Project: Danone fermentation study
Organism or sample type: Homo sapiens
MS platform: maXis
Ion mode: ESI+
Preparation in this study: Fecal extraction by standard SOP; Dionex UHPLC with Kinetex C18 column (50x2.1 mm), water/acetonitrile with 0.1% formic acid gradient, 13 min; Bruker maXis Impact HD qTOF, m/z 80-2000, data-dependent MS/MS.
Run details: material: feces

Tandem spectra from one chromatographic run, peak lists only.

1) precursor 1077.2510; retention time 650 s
• 87.0452 ... 6
• 157.1046 ... 2
• 215.1482 ... 4
• 313.9936 ... 2
• 487.3285 ... 2
• 621.4119 ... 4
• 737.4982 ... 5
• 795.5580 ... 2
• 1053.2285 ... 5
• 1054.2256 ... 3
• 1068.9957 ... 3
• 1070.2230 ... 2
• 1073.2515 ... 6
• 1073.7502 ... 8
• 1074.2742 ... 10
• 1074.6602 ... 2
• 1074.7841 ... 10
• 1074.8857 ... 4
• 1075.2893 ... 6
• 1075.6323 ... 5
• 1075.7296 ... 41
• 1077.2437 ... 100

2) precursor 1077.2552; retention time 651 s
• 100.0838 ... 2
• 505.3350 ... 4
• 622.4221 ... 2
• 679.4749 ... 5
• 795.5389 ... 4
• 911.6208 ... 3
• 969.6797 ... 2
• 1047.7494 ... 2
• 1048.2378 ... 4
• 1052.7135 ... 3
• 1053.2355 ... 2
• 1053.7295 ... 2
• 1073.2605 ... 2
• 1073.7522 ... 3
• 1074.2715 ... 10
• 1074.4633 ... 4
• 1074.7688 ... 10
• 1075.2029 ... 2
• 1075.2972 ... 7
• 1075.5896 ... 2
• 1075.7273 ... 40
• 1077.2483 ... 100

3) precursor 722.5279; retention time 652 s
• 87.0441 ... 35
• 99.0802 ... 56
• 117.0900 ... 100
• 157.1019 ... 33
• 175.1328 ... 68
• 233.1788 ... 53
• 273.1878 ... 32
• 283.2639 ... 39
• 286.8646 ... 33
• 325.2188 ... 48
• 364.2514 ... 32
• 389.2482 ... 82
• 438.2850 ... 46
• 447.2947 ... 39
• 467.3067 ... 54
• 496.3270 ... 36
• 621.4127 ... 41
• 661.4542 ... 33
• 679.4618 ... 71
• 685.4304 ... 96
• 686.4494 ... 42
• 719.4865 ... 37

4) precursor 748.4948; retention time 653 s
• 309.2806 ... 11
• 365.1358 ... 18
• 678.5811 ... 12
• 684.4933 ... 10
• 724.8193 ... 15
• 725.4960 ... 72
• 725.8234 ... 100
• 726.1653 ... 71
• 726.5069 ... 48
• 726.8331 ... 25
• 744.5028 ... 20
• 744.8370 ... 71
• 745.1498 ... 11
• 745.1838 ... 22
• 745.5168 ... 14
• 745.5654 ... 22
• 745.6019 ... 20
• 745.8394 ... 18
• 746.1837 ... 14
• 746.5461 ... 16
• 746.6630 ... 15
• 748.4976 ... 28

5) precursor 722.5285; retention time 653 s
• 81.0313 ... 35
• 99.0805 ... 55
• 117.0911 ... 71
• 175.1319 ... 48
• 186.1270 ... 44
• 244.1641 ... 55
• 267.1783 ... 43
• 325.2164 ... 44
• 389.2465 ... 46
• 438.2907 ... 46
• 438.7856 ... 46
• 447.2880 ... 45
• 467.3073 ... 91
• 467.8127 ... 55
• 496.3392 ... 52
• 505.3349 ... 67
• 525.3536 ... 34
• 563.3771 ... 54
• 621.4193 ... 59
• 679.4599 ... 96
• 685.4318 ... 100
• 719.5018 ... 54

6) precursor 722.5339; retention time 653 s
• 87.0450 ... 53
• 99.0800 ... 47
• 101.0953 ... 42
• 117.0911 ... 100
• 175.1332 ... 48
• 186.1212 ... 56
• 247.8302 ... 70
• 267.1775 ... 53
• 305.8737 ... 62
• 325.2102 ... 50
• 331.2080 ... 41
• 363.9180 ... 41
• 380.2496 ... 42
• 389.2535 ... 49
• 447.2908 ... 52
• 496.3275 ... 71
• 525.3494 ... 43
• 554.8676 ... 41
• 563.3749 ... 75
• 621.4202 ... 70
• 641.4326 ... 44
• 685.4357 ... 99

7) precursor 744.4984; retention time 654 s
• 87.0437 ... 11
• 115.0742 ... 14
• 308.1744 ... 12
• 412.2855 ... 10
• 445.2922 ... 12
• 516.3416 ... 11
• 635.0443 ... 12
• 676.6060 ... 10
• 705.4507 ... 10
• 725.0123 ... 20
• 725.4937 ... 75
• 725.8332 ... 82
• 726.1671 ... 65
• 726.4938 ... 13
• 726.8211 ... 14
• 741.5495 ... 15
• 741.5908 ... 15
• 742.4990 ... 18
• 742.5363 ... 20
• 742.5741 ... 15
• 742.8472 ... 30
• 744.4976 ... 100

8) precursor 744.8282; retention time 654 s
• 87.0447 ... 18
• 173.0221 ... 7
• 175.1342 ... 17
• 258.1641 ... 11
• 309.2729 ... 7
• 337.1027 ... 11
• 343.9115 ... 10
• 353.8993 ... 7
• 365.1419 ... 7
• 615.5750 ... 16
• 633.5986 ... 7
• 725.4938 ... 72
• 725.8348 ... 60
• 726.1653 ... 43
• 726.4957 ... 24
• 741.9774 ... 9
• 742.5157 ... 23
• 742.8045 ... 8
• 742.8483 ... 14
• 743.1503 ... 7
• 743.2027 ... 14
• 744.8337 ... 100

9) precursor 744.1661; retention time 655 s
• 87.0438 ... 24
• 157.1132 ... 9
• 200.1216 ... 11
• 365.1357 ... 9
• 553.8695 ... 12
• 713.4556 ... 8
• 725.4919 ... 49
• 725.6513 ... 12
• 725.8344 ... 58
• 726.1639 ... 28
• 726.4983 ... 21
• 726.5363 ... 13
• 740.8357 ... 9
• 741.1999 ... 13
• 741.3258 ... 9
• 741.4850 ... 23
• 741.5193 ... 18
• 741.8458 ... 9
• 741.9792 ... 10
• 742.1676 ... 8
• 742.5204 ... 35
• 744.1660 ... 100

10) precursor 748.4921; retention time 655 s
• 309.2780 ... 10
• 351.2090 ... 9
• 487.3156 ... 7
• 609.4766 ... 8
• 615.6028 ... 10
• 724.8452 ... 8
• 725.5084 ... 77
• 725.8347 ... 100
• 725.9112 ... 7
• 726.1658 ... 65
• 726.2602 ... 11
• 726.5033 ... 25
• 726.8583 ... 9
• 727.1777 ... 8
• 744.4973 ... 49
• 744.8404 ... 59
• 745.1741 ... 63
• 745.5140 ... 26
• 745.8453 ... 14
• 746.5971 ... 9
• 746.8474 ... 14
• 746.9196 ... 8

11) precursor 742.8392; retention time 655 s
• 87.0439 ... 53
• 175.1327 ... 26
• 226.9513 ... 36
• 258.1566 ... 20
• 273.1865 ... 19
• 315.2004 ... 37
• 362.9462 ... 25
• 429.2831 ... 24
• 451.2794 ... 27
• 725.1563 ... 24
• 725.5036 ... 100
• 725.8365 ... 83
• 726.1726 ... 30
• 739.0195 ... 30
• 739.4943 ... 33
• 739.6219 ... 34
• 740.0241 ... 26
• 740.4977 ... 21
• 740.6031 ... 41
• 740.8885 ... 27
• 741.1709 ... 31
• 742.8412 ... 68

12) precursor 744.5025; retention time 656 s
• 87.0438 ... 8
• 203.1291 ... 11
• 213.1055 ... 5
• 226.9510 ... 5
• 233.1720 ... 4
• 247.1639 ... 5
• 395.3679 ... 6
• 417.2473 ... 5
• 553.7134 ... 4
• 724.8746 ... 4
• 725.4995 ... 21
• 725.8351 ... 36
• 726.1599 ... 23
• 726.4985 ... 9
• 739.9601 ... 5
• 740.6000 ... 7
• 740.8463 ... 5
• 741.5457 ... 7
• 742.1862 ... 6
• 742.5089 ... 32
• 742.8397 ... 13
• 744.4934 ... 100
